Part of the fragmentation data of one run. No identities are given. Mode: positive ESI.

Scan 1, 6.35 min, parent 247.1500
124.0592; 1000 / 148.0614; 390 / 120.0519; 198 / 154.0480; 167 / 165.0908; 108 / 98.0293; 93 / 83.0270; 78 / 107.0302; 53 / 126.0494; 46 / 125.0657; 37.

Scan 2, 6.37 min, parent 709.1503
709.1501; 1000 / 357.0558; 64 / 355.0613; 43 / 356.0614; 42 / 225.0432; 31 / 707.1989; 28 / 431.0758; 27 / 358.0574; 23 / 360.0180; 21 / 359.0205; 21.

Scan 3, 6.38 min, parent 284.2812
284.2810; 1000 / 102.0611; 107 / 88.0427; 89 / 130.0937; 43 / 121.0723; 32 / 83.0505; 27 / 97.0705; 25 / 200.1811; 24 / 135.0938; 22 / 144.1136; 22.

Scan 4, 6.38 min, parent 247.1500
124.0590; 1000 / 148.0618; 241 / 120.0525; 212 / 154.0487; 187 / 165.0891; 101 / 98.0289; 70 / 107.0303; 63 / 83.0298; 43 / 155.0515; 38 / 153.0382; 34.

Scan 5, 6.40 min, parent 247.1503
124.0593; 1000 / 148.0627; 192 / 120.0533; 183 / 154.0499; 114 / 165.0894; 94 / 125.0620; 92 / 107.0295; 92 / 189.0885; 27.

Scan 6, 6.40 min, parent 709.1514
709.1479; 1000 / 357.0578; 50 / 537.4857; 43 / 358.0560; 38 / 355.0630; 33 / 225.0263; 32 / 538.4861; 28 / 707.1910; 28 / 361.0152; 25 / 356.0554; 23.

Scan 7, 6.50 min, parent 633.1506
633.1501; 1000 / 357.0584; 247 / 355.0596; 132 / 223.0456; 117 / 301.0483; 116 / 356.0599; 107 / 286.9946; 98 / 284.9946; 89 / 299.0495; 80 / 225.0309; 76.

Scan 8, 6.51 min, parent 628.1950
355.0598; 1000 / 299.0488; 498 / 223.0457; 465 / 356.0608; 420 / 284.9963; 412 / 225.0257; 282 / 357.0580; 222 / 359.0189; 212 / 371.0924; 154 / 300.0481; 150.

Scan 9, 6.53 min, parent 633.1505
633.1497; 1000 / 357.0583; 293 / 355.0599; 145 / 356.0607; 140 / 301.0473; 130 / 223.0448; 116 / 299.0493; 107 / 284.9971; 105 / 286.9938; 101 / 225.0302; 94.

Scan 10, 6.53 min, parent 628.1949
355.0601; 1000 / 223.0456; 549 / 299.0491; 533 / 284.9966; 482 / 356.0609; 416 / 225.0255; 316 / 359.0195; 252 / 357.0591; 200 / 300.0503; 175 / 371.0923; 163.

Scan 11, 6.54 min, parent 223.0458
208.9926; 1000 / 207.0126; 660 / 190.9806; 651 / 209.9930; 125 / 210.9910; 101 / 191.9806; 72 / 169.0108; 69 / 192.9792; 64 / 150.9984; 61 / 208.0137; 52.

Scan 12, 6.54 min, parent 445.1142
359.0191; 1000 / 225.0252; 721 / 149.0200; 681 / 167.0317; 674 / 341.0073; 409 / 360.0207; 330 / 342.9884; 260 / 73.0117; 258 / 147.0402; 225 / 324.9755; 218.

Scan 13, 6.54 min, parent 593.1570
284.9957; 1000 / 355.0599; 990 / 299.0490; 642 / 239.0781; 486 / 356.0613; 357 / 266.9841; 292 / 167.0320; 275 / 149.0204; 273 / 285.9959; 261 / 73.0115; 252.

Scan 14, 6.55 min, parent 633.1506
633.1501; 1000 / 357.0587; 295 / 355.0601; 161 / 223.0456; 154 / 356.0611; 151 / 301.0477; 131 / 299.0498; 125 / 284.9963; 112 / 225.0287; 103 / 286.9943; 103.

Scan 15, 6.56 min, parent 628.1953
355.0604; 1000 / 223.0457; 540 / 299.0492; 539 / 284.9961; 491 / 356.0611; 436 / 225.0257; 343 / 359.0190; 267 / 357.0582; 224 / 281.0375; 179 / 300.0502; 169.

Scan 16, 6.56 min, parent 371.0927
284.9958; 1000 / 266.9844; 510 / 299.0483; 431 / 268.9645; 334 / 73.0114; 232 / 285.9966; 221 / 283.0166; 154 / 281.0379; 151 / 286.9944; 148 / 300.0505; 115.

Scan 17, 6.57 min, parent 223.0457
208.9927; 1000 / 207.0130; 647 / 190.9804; 605 / 209.9926; 106 / 169.0117; 93 / 210.9889; 81 / 191.9805; 70 / 196.9541; 67 / 208.0148; 67 / 73.0110; 62.

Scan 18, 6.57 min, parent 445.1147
359.0199; 1000 / 225.0253; 757 / 167.0330; 649 / 149.0198; 565 / 360.0175; 419 / 341.0087; 389 / 73.0114; 374 / 342.9858; 337 / 147.0399; 282 / 324.9740; 267.

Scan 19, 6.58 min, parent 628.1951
355.0603; 1000 / 299.0493; 585 / 223.0455; 550 / 284.9962; 505 / 356.0607; 399 / 225.0258; 351 / 359.0191; 266 / 357.0582; 209 / 300.0497; 174 / 281.0375; 169.

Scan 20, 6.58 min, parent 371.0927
284.9959; 1000 / 266.9842; 523 / 299.0483; 396 / 268.9647; 330 / 285.9966; 233 / 73.0113; 195 / 281.0373; 152 / 286.9930; 148 / 283.0174; 147 / 149.0199; 118.

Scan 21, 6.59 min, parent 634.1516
634.1516; 1000 / 357.0584; 181 / 358.0591; 136 / 356.0615; 112 / 301.0476; 93 / 223.0458; 88 / 286.9948; 80 / 300.0499; 71 / 225.0415; 66 / 285.9965; 62.

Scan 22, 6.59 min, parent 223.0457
208.9926; 1000 / 207.0129; 676 / 190.9805; 671 / 209.9919; 119 / 169.0120; 91 / 210.9888; 86 / 150.9987; 82 / 191.9813; 76 / 208.0137; 70 / 192.9780; 54.

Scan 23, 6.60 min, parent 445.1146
359.0197; 1000 / 167.0317; 770 / 149.0203; 673 / 225.0246; 537 / 360.0190; 360 / 341.0087; 353 / 73.0117; 306 / 147.0406; 268 / 342.9901; 233 / 324.9752; 219.

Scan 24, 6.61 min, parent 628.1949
355.0604; 1000 / 299.0492; 641 / 223.0457; 563 / 284.9963; 553 / 356.0608; 422 / 225.0254; 407 / 359.0195; 305 / 357.0592; 207 / 300.0500; 193 / 281.0369; 180.

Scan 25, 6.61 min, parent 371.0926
284.9957; 1000 / 266.9851; 496 / 299.0495; 393 / 268.9639; 371 / 73.0115; 278 / 285.9974; 216 / 286.9960; 206 / 283.0174; 151 / 267.9850; 144 / 281.0373; 138.

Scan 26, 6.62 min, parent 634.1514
634.1494; 1000 / 357.0591; 191 / 358.0593; 174 / 356.0607; 158 / 223.0452; 130 / 301.0478; 116 / 286.9939; 115 / 355.0599; 84 / 224.0470; 79 / 359.0554; 78.

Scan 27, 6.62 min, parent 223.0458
208.9931; 1000 / 190.9808; 704 / 207.0136; 583 / 210.9904; 123 / 209.9920; 112 / 208.0121; 97 / 194.9762; 89 / 150.9975; 79 / 73.0135; 76 / 169.0143; 57.

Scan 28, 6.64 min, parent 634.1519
634.1516; 1000 / 357.0565; 145 / 301.0470; 143 / 286.9951; 101 / 224.0455; 100 / 299.0548; 97 / 300.0490; 95 / 225.0307; 88 / 302.0460; 84 / 358.0601; 78.

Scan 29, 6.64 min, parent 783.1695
783.1711; 1000 / 357.0563; 117 / 356.0601; 115 / 355.0596; 88 / 223.0442; 85 / 299.0498; 81 / 301.0473; 78 / 225.0280; 53 / 224.0466; 40 / 300.0484; 40.

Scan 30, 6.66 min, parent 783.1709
783.1704; 1000 / 357.0588; 134 / 356.0609; 111 / 299.0498; 93 / 355.0615; 90 / 223.0447; 70 / 225.0280; 62 / 359.0206; 56 / 361.0174; 46 / 284.9961; 46.

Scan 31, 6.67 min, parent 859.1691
859.1708; 1000 / 359.0213; 44 / 223.0468; 36 / 357.0395; 28 / 299.0524; 25 / 355.0555; 23 / 358.0417; 21 / 415.0256; 17 / 416.0271; 17 / 360.0169; 16.

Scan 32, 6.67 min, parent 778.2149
355.0603; 1000 / 299.0490; 589 / 223.0462; 543 / 356.0615; 417 / 429.0823; 381 / 359.0184; 334 / 357.0579; 325 / 284.9955; 171 / 371.0903; 170 / 225.0267; 145.

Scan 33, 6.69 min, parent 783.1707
783.1703; 1000 / 356.0601; 130 / 355.0604; 104 / 357.0593; 81 / 299.0490; 67 / 223.0451; 54 / 431.0792; 43 / 300.0497; 41 / 225.0241; 37 / 361.0161; 37.

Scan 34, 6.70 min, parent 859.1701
859.1692; 1000 / 355.0624; 47 / 357.0503; 45 / 323.0856; 42 / 359.0231; 36 / 417.0250; 34 / 360.0142; 32 / 416.0260; 32 / 361.0146; 30 / 284.9974; 25.

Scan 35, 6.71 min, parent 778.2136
355.0607; 1000 / 356.0615; 430 / 223.0458; 407 / 299.0498; 382 / 429.0823; 287 / 359.0190; 236 / 284.9953; 196 / 225.0255; 179 / 357.0572; 158 / 371.0909; 117.

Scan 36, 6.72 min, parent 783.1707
783.1710; 1000 / 357.0592; 127 / 355.0623; 73 / 223.0461; 71 / 356.0649; 64 / 299.0477; 60 / 284.9962; 51 / 194.9839; 48 / 359.0183; 45 / 781.1973; 44.

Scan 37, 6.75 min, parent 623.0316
540.0034; 1000 / 623.0312; 870 / 477.9854; 414 / 558.0150; 338 / 475.9895; 256 / 393.9639; 229 / 455.9830; 201 / 415.9664; 164 / 413.9695; 153 / 331.9417; 132.

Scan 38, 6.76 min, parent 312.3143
312.3143; 1000 / 102.0609; 108 / 88.0441; 56 / 228.2174; 52.

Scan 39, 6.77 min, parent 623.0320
540.0031; 1000 / 623.0312; 844 / 477.9849; 388 / 558.0152; 308 / 475.9886; 243 / 393.9627; 238 / 455.9825; 205 / 415.9661; 148 / 413.9713; 138 / 331.9429; 129.

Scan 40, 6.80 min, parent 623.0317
540.0035; 1000 / 623.0322; 916 / 477.9843; 402 / 558.0148; 318 / 393.9631; 236 / 475.9883; 224 / 455.9826; 219 / 413.9698; 146 / 415.9660; 142 / 331.9426; 141.

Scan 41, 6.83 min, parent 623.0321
540.0031; 1000 / 623.0319; 835 / 477.9853; 393 / 558.0137; 322 / 393.9627; 224 / 475.9888; 206 / 455.9815; 177 / 413.9691; 129 / 415.9669; 118 / 331.9432; 118.

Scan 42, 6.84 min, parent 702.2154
355.0605; 1000 / 299.0487; 478 / 359.0190; 466 / 223.0455; 444 / 356.0609; 396 / 284.9959; 330 / 429.0822; 238 / 371.0924; 231 / 225.0257; 219 / 357.0581; 202.

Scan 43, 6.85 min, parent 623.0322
540.0039; 1000 / 623.0316; 844 / 477.9846; 425 / 558.0148; 335 / 393.9628; 242 / 475.9891; 225 / 455.9818; 200 / 413.9694; 151 / 415.9660; 143 / 331.9420; 134.

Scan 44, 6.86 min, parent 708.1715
708.1712; 1000 / 357.0575; 164 / 356.0610; 96 / 358.0587; 90 / 361.0172; 73 / 355.0602; 72 / 299.0500; 72 / 301.0469; 69 / 223.0461; 67 / 300.0492; 53.

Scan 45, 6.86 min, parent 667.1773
359.0193; 1000 / 360.0199; 417 / 225.0252; 343 / 341.0078; 327 / 239.0775; 275 / 355.0611; 252 / 284.9973; 227 / 149.0202; 213 / 167.0319; 213 / 361.0159; 211.

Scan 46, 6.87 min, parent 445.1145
359.0194; 1000 / 225.0237; 721 / 167.0321; 671 / 149.0200; 536 / 360.0192; 395 / 324.9749; 293 / 147.0393; 267 / 341.0049; 251 / 73.0110; 215 / 342.9897; 204.

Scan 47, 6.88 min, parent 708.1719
708.1715; 1000 / 357.0586; 146 / 358.0589; 93 / 356.0612; 89 / 361.0166; 68 / 223.0460; 62 / 355.0600; 62 / 299.0493; 58 / 301.0478; 56 / 300.0496; 45.

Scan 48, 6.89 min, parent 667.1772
359.0191; 1000 / 360.0198; 364 / 341.0073; 312 / 225.0254; 262 / 355.0601; 258 / 239.0781; 255 / 167.0325; 211 / 284.9956; 200 / 361.0174; 198 / 149.0197; 195.

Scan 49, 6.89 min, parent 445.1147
359.0193; 1000 / 225.0257; 672 / 149.0200; 662 / 167.0326; 623 / 341.0064; 363 / 342.9897; 331 / 360.0198; 271 / 73.0116; 266 / 147.0407; 213 / 226.0255; 172.

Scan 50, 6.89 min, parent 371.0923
284.9957; 1000 / 299.0491; 450 / 266.9830; 437 / 268.9653; 397 / 285.9971; 225 / 73.0115; 206 / 281.0375; 201 / 286.9933; 160 / 283.0190; 136 / 167.0321; 121.

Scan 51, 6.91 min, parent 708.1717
708.1713; 1000 / 357.0580; 153 / 356.0604; 94 / 358.0593; 90 / 361.0173; 73 / 301.0471; 69 / 355.0599; 64 / 223.0458; 60 / 299.0506; 59 / 300.0504; 56.

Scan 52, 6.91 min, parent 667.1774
359.0188; 1000 / 360.0194; 368 / 341.0076; 308 / 225.0249; 302 / 239.0782; 263 / 355.0600; 260 / 284.9959; 224 / 149.0196; 221 / 167.0326; 216 / 361.0172; 187.

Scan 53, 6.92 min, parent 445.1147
225.0250; 1000 / 359.0190; 982 / 149.0201; 761 / 167.0318; 733 / 360.0176; 391 / 73.0111; 377 / 147.0401; 372 / 342.9886; 372 / 341.0066; 285 / 361.0166; 264.

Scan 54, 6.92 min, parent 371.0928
284.9952; 1000 / 266.9850; 512 / 299.0474; 355 / 268.9657; 283 / 285.9953; 197 / 73.0118; 167 / 283.0179; 148 / 286.9920; 144 / 167.0315; 135 / 281.0352; 128.

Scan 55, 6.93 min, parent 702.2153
355.0602; 1000 / 299.0492; 523 / 359.0192; 468 / 223.0456; 448 / 356.0609; 373 / 284.9962; 371 / 225.0257; 223 / 371.0916; 202 / 429.0824; 198 / 357.0587; 195.

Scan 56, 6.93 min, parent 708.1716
708.1713; 1000 / 357.0584; 140 / 356.0609; 95 / 358.0583; 95 / 223.0455; 74 / 361.0170; 71 / 301.0475; 70 / 355.0601; 67 / 299.0494; 64 / 300.0498; 60.

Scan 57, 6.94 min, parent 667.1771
359.0187; 1000 / 360.0193; 325 / 341.0072; 272 / 225.0249; 265 / 239.0780; 257 / 167.0324; 240 / 355.0603; 239 / 149.0199; 210 / 284.9966; 194 / 361.0172; 181.

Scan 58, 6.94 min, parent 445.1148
359.0182; 1000 / 225.0256; 814 / 149.0202; 683 / 167.0318; 643 / 342.9892; 507 / 341.0066; 451 / 360.0194; 368 / 73.0115; 328 / 147.0402; 290 / 226.0253; 254.

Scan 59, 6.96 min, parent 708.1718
708.1717; 1000 / 357.0580; 160 / 356.0602; 112 / 358.0592; 106 / 301.0468; 94 / 361.0164; 93 / 299.0510; 87 / 223.0455; 86 / 355.0601; 71 / 300.0508; 65.

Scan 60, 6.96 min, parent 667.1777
359.0188; 1000 / 360.0193; 331 / 239.0782; 330 / 225.0244; 326 / 311.2819; 324 / 283.2512; 322 / 341.0085; 299 / 149.0194; 243 / 355.0583; 222 / 167.0333; 202.

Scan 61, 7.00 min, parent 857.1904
857.1905; 1000 / 355.0597; 179 / 356.0616; 135 / 357.0597; 107 / 299.0488; 93 / 223.0458; 61 / 359.0175; 54 / 301.0440; 40 / 431.0757; 40 / 361.0177; 38.

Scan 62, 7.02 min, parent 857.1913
857.1895; 1000 / 355.0604; 153 / 356.0615; 112 / 357.0588; 111 / 223.0456; 82 / 299.0519; 55 / 300.0504; 49 / 429.0818; 46 / 359.0187; 44 / 431.0794; 41.

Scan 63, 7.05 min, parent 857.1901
857.1904; 1000 / 357.0598; 124 / 355.0633; 104 / 356.0605; 87 / 359.0212; 78 / 299.0504; 72 / 430.0813; 51 / 223.0448; 50 / 360.0183; 48 / 300.0487; 45.

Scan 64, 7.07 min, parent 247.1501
124.0591; 1000 / 148.0613; 260 / 165.0890; 122 / 107.0291; 117 / 120.0513; 77 / 154.0489; 76 / 125.0624; 53 / 189.0921; 46 / 83.0260; 33.

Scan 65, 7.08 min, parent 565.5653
310.2984; 1000 / 282.2654; 922 / 311.3007; 250 / 283.2686; 217 / 281.2813; 176 / 299.2920; 155 / 327.3242; 154 / 309.3136; 132 / 300.2949; 47 / 328.3316; 46.

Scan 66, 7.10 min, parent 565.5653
282.2654; 1000 / 310.2989; 912 / 311.3015; 230 / 283.2686; 210 / 299.2933; 201 / 327.3251; 167 / 309.3134; 163 / 281.2801; 143 / 328.3289; 61 / 312.3018; 40.

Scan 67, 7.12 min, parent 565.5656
310.2983; 1000 / 282.2654; 934 / 283.2681; 194 / 311.3020; 186 / 327.3266; 154 / 309.3149; 150 / 299.2912; 148 / 281.2817; 132 / 312.3072; 48 / 328.3260; 44.

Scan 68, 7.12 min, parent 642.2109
355.0605; 1000 / 237.0621; 884 / 283.2497; 812 / 299.0486; 483 / 284.9967; 414 / 356.0601; 382 / 359.0202; 333 / 223.0445; 304 / 255.2162; 256 / 311.2837; 249.

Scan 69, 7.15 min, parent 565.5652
310.2989; 1000 / 282.2657; 950 / 311.3027; 248 / 283.2687; 192 / 327.3251; 191 / 309.3151; 142 / 299.2931; 141 / 281.2804; 132 / 300.2975; 40 / 565.5660; 31.

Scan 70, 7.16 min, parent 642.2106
283.2496; 1000 / 355.0614; 913 / 237.0621; 814 / 299.0489; 553 / 284.9978; 437 / 356.0608; 352 / 359.0183; 326 / 255.2171; 315 / 311.2834; 280 / 223.0451; 216.

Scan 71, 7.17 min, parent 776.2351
355.0598; 1000 / 299.0494; 498 / 359.0187; 394 / 356.0608; 358 / 223.0454; 301 / 284.9960; 285 / 371.0918; 252 / 357.0589; 215 / 429.0814; 206 / 225.0251; 148.

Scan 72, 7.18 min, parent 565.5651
310.2988; 1000 / 282.2654; 966 / 311.3018; 260 / 283.2685; 210 / 299.2932; 179 / 309.3141; 168 / 281.2814; 162 / 327.3258; 141 / 565.5610; 45 / 300.2966; 44.

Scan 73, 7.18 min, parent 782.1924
782.1917; 1000 / 357.0589; 315 / 355.0598; 225 / 356.0600; 224 / 299.0500; 174 / 358.0590; 161 / 361.0157; 133 / 301.0473; 131 / 300.0505; 131 / 223.0458; 122.

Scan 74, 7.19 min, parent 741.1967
299.0490; 1000 / 359.0192; 544 / 149.0197; 347 / 281.0375; 322 / 167.0323; 305 / 239.0776; 273 / 300.0492; 257 / 415.0294; 229 / 225.0256; 207 / 344.9663; 194.

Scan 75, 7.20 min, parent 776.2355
355.0605; 1000 / 299.0495; 514 / 359.0192; 411 / 356.0611; 383 / 223.0457; 318 / 284.9965; 288 / 371.0922; 273 / 357.0588; 220 / 429.0824; 198 / 281.0372; 161.

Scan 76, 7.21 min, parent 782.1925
782.1914; 1000 / 357.0584; 346 / 355.0607; 235 / 356.0611; 224 / 299.0492; 173 / 358.0591; 168 / 301.0477; 151 / 361.0175; 147 / 300.0503; 123 / 223.0455; 115.

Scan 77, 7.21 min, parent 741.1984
299.0488; 1000 / 359.0188; 501 / 167.0323; 295 / 281.0373; 281 / 239.0783; 267 / 149.0200; 263 / 300.0495; 247 / 415.0294; 210 / 225.0257; 199 / 301.0470; 166.

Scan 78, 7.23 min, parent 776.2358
355.0603; 1000 / 299.0492; 510 / 359.0191; 394 / 356.0610; 374 / 223.0457; 318 / 284.9962; 284 / 371.0923; 271 / 357.0584; 216 / 429.0824; 198 / 225.0258; 153.

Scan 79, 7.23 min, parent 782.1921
782.1921; 1000 / 357.0591; 332 / 356.0611; 240 / 355.0601; 224 / 299.0497; 165 / 358.0595; 164 / 361.0171; 138 / 301.0476; 134 / 223.0460; 108 / 284.9963; 102.

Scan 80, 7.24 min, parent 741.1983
299.0493; 1000 / 359.0192; 503 / 149.0199; 335 / 281.0374; 331 / 167.0323; 327 / 300.0501; 289 / 239.0778; 284 / 415.0296; 256 / 225.0257; 230 / 355.0604; 187.

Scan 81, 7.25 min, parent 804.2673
541.1182; 1000 / 299.0503; 786 / 359.0201; 715 / 355.0610; 654 / 239.0784; 630 / 300.0473; 521 / 467.0959; 451 / 167.0322; 434 / 225.0254; 393 / 149.0197; 361.

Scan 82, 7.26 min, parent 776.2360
355.0605; 1000 / 299.0493; 484 / 359.0192; 408 / 356.0611; 367 / 223.0457; 314 / 284.9965; 289 / 371.0923; 253 / 357.0586; 214 / 429.0821; 188 / 281.0375; 168.

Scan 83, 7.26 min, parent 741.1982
299.0493; 1000 / 359.0195; 507 / 149.0199; 314 / 167.0322; 309 / 281.0374; 304 / 239.0783; 285 / 300.0497; 260 / 415.0293; 221 / 225.0252; 206 / 360.0196; 190.

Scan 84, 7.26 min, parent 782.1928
782.1919; 1000 / 357.0592; 367 / 356.0613; 254 / 355.0605; 243 / 299.0504; 170 / 358.0589; 161 / 361.0176; 153 / 301.0468; 151 / 223.0457; 127 / 300.0504; 122.

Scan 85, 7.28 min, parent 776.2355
355.0604; 1000 / 299.0492; 502 / 359.0193; 405 / 356.0610; 380 / 223.0458; 319 / 284.9959; 288 / 371.0925; 265 / 357.0583; 229 / 429.0822; 211 / 281.0368; 173.

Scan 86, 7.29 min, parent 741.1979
299.0486; 1000 / 359.0190; 515 / 281.0372; 320 / 149.0198; 308 / 167.0324; 305 / 300.0497; 270 / 239.0780; 262 / 415.0291; 224 / 225.0250; 218 / 360.0195; 181.

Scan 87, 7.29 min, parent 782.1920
782.1917; 1000 / 357.0584; 322 / 356.0607; 226 / 355.0603; 201 / 358.0591; 165 / 299.0495; 151 / 361.0172; 121 / 301.0479; 116 / 223.0457; 110 / 300.0503; 104.

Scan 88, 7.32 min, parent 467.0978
467.0977; 1000 / 300.0494; 39 / 361.0148; 34 / 223.0475; 30 / 299.0459; 29 / 226.0254; 27.

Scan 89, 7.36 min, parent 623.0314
540.0034; 1000 / 623.0314; 776 / 477.9839; 420 / 558.0150; 330 / 393.9635; 254 / 475.9884; 241 / 455.9818; 239 / 413.9692; 174 / 331.9427; 139 / 415.9652; 132.

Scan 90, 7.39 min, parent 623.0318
540.0037; 1000 / 623.0317; 787 / 477.9845; 393 / 558.0153; 334 / 393.9635; 237 / 475.9894; 230 / 455.9820; 199 / 415.9662; 148 / 413.9698; 144 / 331.9438; 140.

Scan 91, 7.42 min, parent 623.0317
540.0036; 1000 / 623.0317; 808 / 477.9848; 402 / 558.0153; 348 / 475.9901; 265 / 393.9640; 236 / 455.9818; 222 / 413.9699; 175 / 331.9431; 135 / 415.9652; 132.

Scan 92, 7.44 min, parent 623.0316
540.0035; 1000 / 623.0314; 771 / 477.9849; 412 / 558.0153; 318 / 393.9623; 261 / 475.9886; 249 / 455.9819; 201 / 413.9699; 180 / 415.9655; 140 / 331.9443; 118.

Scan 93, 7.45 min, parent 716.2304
237.0622; 1000 / 355.0594; 914 / 359.0201; 643 / 299.0492; 436 / 356.0608; 417 / 429.0821; 359 / 284.9964; 320 / 360.0191; 239 / 357.0574; 231 / 238.0627; 190.

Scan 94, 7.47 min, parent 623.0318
540.0035; 1000 / 623.0319; 822 / 477.9854; 394 / 558.0149; 330 / 393.9630; 245 / 475.9888; 213 / 455.9827; 202 / 413.9691; 154 / 415.9648; 143 / 331.9428; 135.

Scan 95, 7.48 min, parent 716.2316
237.0618; 1000 / 355.0604; 898 / 359.0185; 621 / 356.0597; 413 / 299.0496; 375 / 284.9960; 335 / 223.0461; 295 / 429.0827; 234 / 371.0916; 231 / 357.0588; 223.

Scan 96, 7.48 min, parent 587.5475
587.5476; 1000 / 558.0157; 50 / 586.0432; 13 / 584.3032; 10 / 585.4399; 9.

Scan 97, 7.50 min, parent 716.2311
237.0623; 1000 / 355.0606; 971 / 359.0188; 602 / 299.0492; 533 / 356.0616; 463 / 284.9958; 346 / 429.0808; 305 / 223.0459; 245 / 238.0635; 221 / 357.0578; 214.

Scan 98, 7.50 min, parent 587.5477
587.5476; 1000 / 558.0104; 44 / 586.0468; 19 / 475.9886; 14 / 310.3032; 10 / 585.2680; 9.

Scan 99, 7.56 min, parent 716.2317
355.0597; 1000 / 237.0625; 866 / 359.0182; 529 / 299.0492; 430 / 284.9960; 375 / 356.0619; 357 / 429.0815; 253 / 357.0595; 243 / 238.0635; 226 / 360.0185; 221.

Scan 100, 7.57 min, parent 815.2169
355.0606; 1000 / 299.0488; 847 / 239.0777; 507 / 356.0600; 363 / 359.0190; 324 / 284.9965; 302 / 149.0194; 277 / 167.0319; 273 / 281.0362; 221 / 300.0485; 216.

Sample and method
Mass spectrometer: impact HD
Preparation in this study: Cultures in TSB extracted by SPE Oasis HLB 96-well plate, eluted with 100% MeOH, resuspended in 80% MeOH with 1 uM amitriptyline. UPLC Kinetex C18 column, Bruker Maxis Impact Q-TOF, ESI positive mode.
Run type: pooled QC
Study: Human Skin Microbiome Isolates
Accession: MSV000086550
